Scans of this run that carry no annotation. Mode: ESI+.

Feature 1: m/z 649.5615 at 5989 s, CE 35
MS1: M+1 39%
|| m/e || int ||
|| 245.2375 || 12 ||
|| 263.2769 || 10 ||
|| 295.2407 || 4 ||
|| 311.3612 || 7 ||
|| 323.3264 || 7 ||
|| 351.3947 || 15 ||
|| 352.4255 || 2 ||
|| 367.2628 || 3 ||
|| 369.2762 || 53 ||
|| 370.3976 || 8 ||
|| 575.5580 || 100 ||
|| 576.6662 || 44 ||
|| 593.1335 || 34 ||
|| 593.9170 || 25 ||
|| 604.4895 || 2 ||
|| 631.7189 || 9 ||
|| 632.7657 || 24 ||

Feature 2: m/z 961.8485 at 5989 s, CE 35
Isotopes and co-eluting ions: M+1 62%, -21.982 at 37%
|| m/e || int ||
|| 373.1498 || 5 ||
|| 429.2726 || 3 ||
|| 625.5350 || 100 ||
|| 642.0277 || 3 ||
|| 643.0013 || 36 ||
|| 888.0197 || 12 ||

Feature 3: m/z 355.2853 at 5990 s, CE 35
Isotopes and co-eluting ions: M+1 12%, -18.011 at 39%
|| m/e || int ||
|| 131.0079 || 3 ||
|| 136.9502 || 4 ||
|| 153.0448 || 2 ||
|| 155.1423 || 4 ||
|| 179.0705 || 3 ||
|| 245.2623 || 22 ||
|| 255.2561 || 2 ||
|| 257.1707 || 5 ||
|| 263.2414 || 56 ||
|| 265.1292 || 7 ||
|| 267.0990 || 38 ||
|| 269.2300 || 7 ||
|| 281.1665 || 8 ||
|| 285.2374 || 3 ||
|| 295.0145 || 8 ||
|| 299.2719 || 5 ||
|| 309.3494 || 2 ||
|| 313.2643 || 60 ||
|| 314.1925 || 44 ||
|| 321.2336 || 3 ||
|| 323.3747 || 2 ||
|| 331.1644 || 20 ||
|| 332.1900 || 17 ||
|| 336.3028 || 11 ||
|| 337.3390 || 100 ||
|| 345.7542 || 3 ||

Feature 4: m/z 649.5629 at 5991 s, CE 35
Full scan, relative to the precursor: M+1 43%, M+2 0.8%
|| m/e || int ||
|| 245.3083 || 11 ||
|| 263.2852 || 8 ||
|| 271.0993 || 2 ||
|| 311.2159 || 7 ||
|| 312.3155 || 4 ||
|| 323.3647 || 7 ||
|| 324.2368 || 2 ||
|| 351.3126 || 16 ||
|| 352.4028 || 3 ||
|| 367.2758 || 4 ||
|| 369.2782 || 50 ||
|| 370.4030 || 9 ||
|| 397.2305 || 5 ||
|| 519.3399 || 3 ||
|| 575.5926 || 100 ||
|| 576.7140 || 33 ||
|| 592.6784 || 2 ||
|| 593.3144 || 33 ||
|| 594.3609 || 12 ||
|| 613.8058 || 2 ||
|| 614.6298 || 3 ||
|| 631.6183 || 10 ||
|| 632.6675 || 22 ||

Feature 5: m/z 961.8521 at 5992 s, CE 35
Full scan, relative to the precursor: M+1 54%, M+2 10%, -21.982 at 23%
|| m/e || int ||
|| 373.2998 || 4 ||
|| 429.4101 || 3 ||
|| 625.4881 || 100 ||
|| 642.3132 || 6 ||
|| 643.0167 || 32 ||
|| 887.9453 || 17 ||

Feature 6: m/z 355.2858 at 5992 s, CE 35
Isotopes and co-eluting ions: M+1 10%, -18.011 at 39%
|| m/e || int ||
|| 111.0823 || 2 ||
|| 135.0576 || 4 ||
|| 147.0182 || 3 ||
|| 148.9343 || 2 ||
|| 162.9877 || 2 ||
|| 211.0294 || 2 ||
|| 241.1638 || 2 ||
|| 243.2022 || 2 ||
|| 245.3042 || 33 ||
|| 247.1791 || 6 ||
|| 263.2286 || 54 ||
|| 266.9673 || 21 ||
|| 281.1416 || 13 ||
|| 282.1295 || 4 ||
|| 285.0421 || 5 ||
|| 291.1707 || 2 ||
|| 295.1357 || 5 ||
|| 299.3474 || 5 ||
|| 309.3051 || 3 ||
|| 313.2419 || 37 ||
|| 314.2423 || 39 ||
|| 319.1811 || 4 ||
|| 331.1263 || 23 ||
|| 332.2635 || 12 ||
|| 337.2708 || 100 ||

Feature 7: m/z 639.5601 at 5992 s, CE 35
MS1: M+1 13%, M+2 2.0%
|| m/e || int ||
|| 188.8531 || 2 ||
|| 341.3759 || 3 ||
|| 369.2011 || 5 ||
|| 371.3121 || 13 ||
|| 387.2963 || 11 ||
|| 389.2853 || 100 ||
|| 406.9347 || 44 ||
|| 521.5327 || 2 ||
|| 533.4603 || 3 ||
|| 547.4952 || 5 ||
|| 563.1055 || 3 ||
|| 581.5138 || 11 ||
|| 611.6956 || 20 ||
|| 620.9955 || 13 ||
|| 621.6425 || 71 ||

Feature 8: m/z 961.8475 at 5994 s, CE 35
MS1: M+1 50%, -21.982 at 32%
|| m/e || int ||
|| 373.2691 || 4 ||
|| 429.1413 || 2 ||
|| 625.5309 || 100 ||
|| 642.8886 || 38 ||
|| 887.9086 || 12 ||
|| 961.8599 || 3 ||

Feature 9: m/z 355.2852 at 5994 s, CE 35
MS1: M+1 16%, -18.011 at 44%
|| m/e || int ||
|| 121.0561 || 3 ||
|| 124.9761 || 3 ||
|| 149.0667 || 4 ||
|| 161.0763 || 2 ||
|| 169.0383 || 3 ||
|| 175.2249 || 5 ||
|| 178.9961 || 4 ||
|| 185.0532 || 4 ||
|| 189.2009 || 2 ||
|| 198.8058 || 2 ||
|| 225.2130 || 3 ||
|| 231.1296 || 3 ||
|| 245.3108 || 41 ||
|| 247.3085 || 4 ||
|| 255.2914 || 5 ||
|| 257.2507 || 2 ||
|| 263.1764 || 56 ||
|| 267.0982 || 21 ||
|| 281.2313 || 15 ||
|| 283.3167 || 5 ||
|| 285.0876 || 2 ||
|| 296.2182 || 4 ||
|| 299.2990 || 5 ||
|| 309.3621 || 5 ||
|| 313.2429 || 49 ||
|| 314.3207 || 41 ||
|| 327.2712 || 9 ||
|| 331.2012 || 21 ||
|| 332.2152 || 10 ||
|| 336.6726 || 9 ||
|| 337.3373 || 100 ||

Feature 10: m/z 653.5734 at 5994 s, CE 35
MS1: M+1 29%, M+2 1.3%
|| m/e || int ||
|| 187.1581 || 4 ||
|| 189.0121 || 3 ||
|| 191.0056 || 4 ||
|| 201.0374 || 17 ||
|| 204.9964 || 5 ||
|| 215.0703 || 14 ||
|| 219.0669 || 6 ||
|| 229.2025 || 6 ||
|| 247.0695 || 4 ||
|| 271.2571 || 8 ||
|| 272.1180 || 7 ||
|| 285.1400 || 3 ||
|| 313.3389 || 4 ||
|| 323.3184 || 5 ||
|| 327.2148 || 8 ||
|| 333.3594 || 5 ||
|| 341.2571 || 6 ||
|| 345.1937 || 4 ||
|| 355.2057 || 16 ||
|| 369.3305 || 20 ||
|| 371.4107 || 15 ||
|| 383.3228 || 100 ||
|| 384.3458 || 28 ||
|| 389.4348 || 17 ||
|| 401.2258 || 30 ||
|| 403.4126 || 4 ||
|| 407.0225 || 5 ||
|| 503.2216 || 3 ||
|| 515.4619 || 4 ||
|| 521.1483 || 4 ||
|| 540.5369 || 4 ||
|| 543.4905 || 4 ||
|| 599.5976 || 6 ||
|| 635.6407 || 8 ||
|| 636.5795 || 15 ||
|| 637.3997 || 7 ||

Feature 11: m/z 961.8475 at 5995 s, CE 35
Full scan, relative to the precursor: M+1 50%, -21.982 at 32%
|| m/e || int ||
|| 373.2759 || 6 ||
|| 429.3700 || 3 ||
|| 625.5256 || 100 ||
|| 626.5783 || 53 ||
|| 642.9151 || 33 ||
|| 643.7930 || 23 ||
|| 887.9080 || 6 ||
|| 888.9045 || 14 ||

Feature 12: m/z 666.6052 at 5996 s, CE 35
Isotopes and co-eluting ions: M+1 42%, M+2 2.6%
|| m/e || int ||
|| 195.2360 || 5 ||
|| 273.1999 || 4 ||
|| 277.2650 || 6 ||
|| 327.3320 || 4 ||
|| 353.3812 || 4 ||
|| 375.1937 || 5 ||
|| 389.2842 || 12 ||
|| 397.1937 || 7 ||
|| 415.3058 || 9 ||
|| 417.7424 || 4 ||
|| 426.3799 || 3 ||
|| 443.4103 || 6 ||
|| 451.1161 || 4 ||
|| 466.3903 || 3 ||
|| 475.4902 || 4 ||
|| 482.9899 || 8 ||
|| 488.2573 || 6 ||
|| 514.0248 || 4 ||
|| 525.4337 || 9 ||
|| 535.2237 || 10 ||
|| 537.2122 || 9 ||
|| 551.3671 || 4 ||
|| 566.8387 || 4 ||
|| 577.2733 || 12 ||
|| 585.7233 || 9 ||
|| 592.4456 || 4 ||
|| 593.4753 || 5 ||
|| 603.6382 || 5 ||
|| 608.4238 || 7 ||
|| 621.5036 || 6 ||
|| 631.5997 || 9 ||
|| 633.9065 || 5 ||
|| 639.1601 || 12 ||
|| 639.8316 || 5 ||
|| 643.8156 || 6 ||
|| 649.5399 || 100 ||

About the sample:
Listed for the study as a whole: Petroselinum crispum, blank sample
Instrument: LTQ-FT (Thermo Fisher Scientific)
Sample: treatment: cultivation shelf grown, 15N labeled; organism: Petroselinum crispum; tissue: root
Project: LC-MS analysis of parsley
